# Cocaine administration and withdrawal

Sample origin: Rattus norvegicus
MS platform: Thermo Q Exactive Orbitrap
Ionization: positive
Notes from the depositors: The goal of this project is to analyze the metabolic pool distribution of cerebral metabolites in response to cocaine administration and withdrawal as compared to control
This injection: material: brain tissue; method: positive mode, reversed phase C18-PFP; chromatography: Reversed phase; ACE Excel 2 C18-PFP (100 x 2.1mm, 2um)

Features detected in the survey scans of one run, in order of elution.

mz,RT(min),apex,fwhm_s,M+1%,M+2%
814.0,3.57,4.1e4,3,-,-
945.7,3.57,3.4e4,2,-,-
468.3,3.57,3.2e4,2,-,-
378.2,3.57,3.2e4,2,-,-
714.1,3.57,3.1e4,2,60,-
204.2,3.57,1.3e5,3,-,-
306.1,3.57,1.2e5,2,-,-
926.6,3.57,4.3e4,3,-,-
974.5,3.57,3.4e4,3,-,-
847.9,3.58,8.0e4,3,-,-
343.3,3.58,7.8e4,2,-,-
372.2,3.58,6.2e4,2,-,-
842.9,3.58,5.0e4,2,-,-
224.1,3.58,4.8e4,10,-,-
836.8,3.58,4.8e4,2,67,-
304.2,3.58,4.5e4,3,-,-
841.8,3.58,3.2e4,5,-,-
344.2,3.58,3.1e4,3,-,-
853.7,3.59,6.8e4,3,51,-
380.0,3.59,1.2e5,2,14,-
370.9,3.59,9.5e4,2,-,-
853.4,3.59,8.8e4,3,39,-
740.4,3.59,7.1e4,2,45,-
381.8,3.59,4.0e4,2,-,-
892.4,3.59,3.7e4,4,59,-
811.2,3.59,3.1e4,4,-,-
615.9,3.59,3.1e4,2,-,-
832.1,3.60,4.4e4,3,-,-
222.2,3.60,3.8e4,17,-,-
818.3,3.60,3.0e4,5,-,-
852.9,3.61,9.4e4,2,-,-
905.3,3.61,5.1e4,3,52,-
377.2,3.61,5.0e4,2,-,-
688.3,3.61,4.5e4,4,40,-
438.2,3.61,3.6e4,3,-,-
421.3,3.61,3.4e4,3,-,-
144.3,3.61,3.4e4,14,-,-
920.5,3.61,8.1e4,3,-,-
913.9,3.61,7.4e4,3,64,-
690.9,3.61,6.2e4,3,-,-
